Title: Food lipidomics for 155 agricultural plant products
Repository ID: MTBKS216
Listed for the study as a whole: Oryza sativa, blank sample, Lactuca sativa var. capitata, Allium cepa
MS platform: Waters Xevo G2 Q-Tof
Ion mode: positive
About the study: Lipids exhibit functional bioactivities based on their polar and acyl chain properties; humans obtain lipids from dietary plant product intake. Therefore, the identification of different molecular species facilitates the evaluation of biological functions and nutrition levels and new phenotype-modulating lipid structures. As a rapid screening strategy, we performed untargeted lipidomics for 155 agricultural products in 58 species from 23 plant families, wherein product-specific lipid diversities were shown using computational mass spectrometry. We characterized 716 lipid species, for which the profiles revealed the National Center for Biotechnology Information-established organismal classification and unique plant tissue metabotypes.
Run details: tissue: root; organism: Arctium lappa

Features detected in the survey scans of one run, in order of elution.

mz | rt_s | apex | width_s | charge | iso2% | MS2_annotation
1525.112 | 242 | 1.2e3 | 11 | - | - |
770.571 | 247 | 1.1e4 | 12 | - | - | C43H81NO8P+
808.587 | 247 | 4.4e3 | 12 | - | - |
809.578 | 247 | 2.3e3 | 8 | - | - |
772.583 | 247 | 1.5e3 | 8 | - | - |
1541.140 | 249 | 2.6e3 | 12 | - | - |
728.521 | 249 | 2.3e3 | 8 | - | - |
732.548 | 249 | 1.4e3 | 10 | - | - |
1516.143 | 250 | 1.6e4 | 7 | 1 | 46 |
816.626 | 250 | 6.5e3 | 10 | 1 | 14 |
797.590 | 250 | 4.7e3 | 8 | - | - |
798.603 | 250 | 1.4e3 | 7 | - | - |
758.570 | 252 | 6.3e5 | 11 | 1 | 13 |
716.523 | 252 | 2.3e5 | 7 | 1 | 12 |
1434.055 | 252 | 9.3e3 | 7 | - | - |
1476.102 | 252 | 9.1e3 | 7 | - | - |
762.576 | 254 | 2.5e3 | 11 | - | - |
1500.103 | 254 | 1.2e3 | 8 | 1 | 24 |
1543.162 | 256 | 1.1e3 | 11 | - | - |
784.585 | 257 | 5.3e4 | 11 | 1 | 12 |
742.539 | 257 | 9.7e3 | 9 | 1 | 13 |
746.572 | 257 | 4.3e3 | 13 | 1 | - |
630.510 | 258 | 3.5e4 | 8 | 1 | 10 | DG 36:6, C39H64O5 [M+NH4]+
690.498 | 258 | 2.2e3 | 13 | - | - |
335.258 | 258 | 1.2e3 | 8 | - | - |
690.511 | 260 | 2.1e3 | 19 | - | - |
391.289 | 260 | 1.0e3 | 13 | 1 | - |
430.379 | 262 | 1.1e4 | 5 | 1 | - |
613.483 | 262 | 7.3e3 | 8 | 1 | - |
429.374 | 262 | 5.9e3 | 6 | - | - |
595.475 | 262 | 4.1e3 | 6 | - | - |
672.547 | 262 | 1.2e3 | 8 | - | - |
732.558 | 262 | 1.2e3 | 10 | - | - |
788.625 | 262 | 9.9e2 | 10 | - | - |
731.533 | 264 | 1.2e3 | 7 | - | - |
772.586 | 265 | 1.6e4 | 10 | 1 | - | C43H83NO8P+
810.603 | 265 | 5.2e3 | 13 | 1 | 25 |
734.570 | 265 | 1.2e3 | 5 | 1 | - |
536.161 | 265 | 1.2e3 | 5 | - | - |
730.541 | 266 | 3.0e3 | 8 | - | - |
798.602 | 268 | 3.5e3 | 8 | 1 | 20 |
907.523 | 268 | 1.3e3 | 5 | 1 | 56 |
799.600 | 269 | 2.2e3 | 10 | 1 | - |
429.369 | 270 | 1.7e3 | 7 | - | - |
653.437 | 272 | 1.1e3 | 9 | - | - |
632.524 | 273 | 7.4e4 | 8 | 1 | 11 | DG 36:5, C39H66O5 [M+NH4]+
673.552 | 273 | 3.0e3 | 7 | - | - |
335.257 | 273 | 1.0e3 | 6 | - | - |
337.274 | 273 | 1.0e3 | 5 | - | - |
660.557 | 274 | 2.2e3 | 8 | 1 | - |
653.454 | 274 | 2.1e3 | 7 | 1 | 15 |
702.562 | 275 | 1.0e3 | 11 | - | - |
615.497 | 276 | 1.5e4 | 10 | 1 | - |
637.479 | 276 | 6.6e3 | 10 | 1 | - |
674.564 | 276 | 4.6e3 | 9 | - | - |
744.555 | 276 | 4.5e3 | 5 | 1 | - |
597.486 | 278 | 7.7e3 | 5 | 1 | 15 |
786.597 | 280 | 1.7e4 | 11 | 1 | 13 | PC 36:2, C44H84NO8P [M+H]+
537.535 | 280 | 1.1e4 | 5 | 1 | - |
813.620 | 284 | 1.6e3 | 15 | - | - |
757.557 | 284 | 9.5e2 | 12 | - | - |
613.477 | 286 | 1.4e3 | 4 | 1 | - |
838.623 | 286 | 1.3e3 | 5 | - | - |
650.565 | 286 | 1.2e3 | 6 | - | - |
391.279 | 286 | 1.0e3 | 14 | - | - |
608.522 | 287 | 1.1e4 | 7 | 1 | 9 |
781.572 | 287 | 1.1e3 | 10 | - | - |
839.644 | 287 | 1.0e3 | 6 | - | - |
429.371 | 287 | 8.8e3 | 6 | 1 | 7 |
816.649 | 288 | 7.7e3 | 6 | 1 | 10 |
781.531 | 288 | 1.1e3 | 4 | - | - |
637.545 | 289 | 1.2e3 | 7 | - | - |
634.539 | 290 | 6.4e4 | 8 | 1 | 11 |
842.670 | 290 | 1.6e4 | 5 | 1 | 15 | C48H91NO10 [M+H]+
676.582 | 290 | 3.6e3 | 9 | - | - |
337.273 | 290 | 2.3e3 | 5 | - | - |
662.570 | 290 | 2.1e3 | 9 | - | - |
783.569 | 290 | 1.9e3 | 11 | - | - |
591.496 | 290 | 1.8e3 | 7 | - | - |
648.555 | 290 | 1.7e3 | 9 | 1 | - |
864.654 | 290 | 1.6e3 | 6 | 1 | 26 |
680.619 | 290 | 1.4e3 | 6 | 1 | - |
704.584 | 290 | 9.9e2 | 9 | - | - |
573.488 | 291 | 2.3e3 | 4 | - | - |
865.658 | 291 | 1.6e3 | 7 | 1 | - |
391.285 | 291 | 1.6e3 | 8 | - | - |
675.567 | 292 | 2.1e3 | 9 | - | - |
784.582 | 292 | 1.8e3 | 7 | - | - |
677.585 | 292 | 1.5e3 | 9 | - | - |
599.502 | 293 | 1.0e4 | 5 | 1 | - |
617.513 | 293 | 9.1e3 | 7 | 1 | 16 |
655.465 | 293 | 1.5e3 | 10 | 1 | 18 |
639.494 | 294 | 4.6e3 | 9 | 1 | - |
610.185 | 294 | 1.4e3 | 3 | - | - |
780.554 | 295 | 2.2e3 | 16 | - | - |
714.512 | 296 | 1.4e3 | 10 | - | - |
826.620 | 297 | 1.5e3 | 5 | - | - |
147.932 | 297 | 1.0e3 | 4 | - | - |
826.668 | 297 | 2.2e3 | 4 | - | - |
782.566 | 298 | 3.5e3 | 13 | - | - |
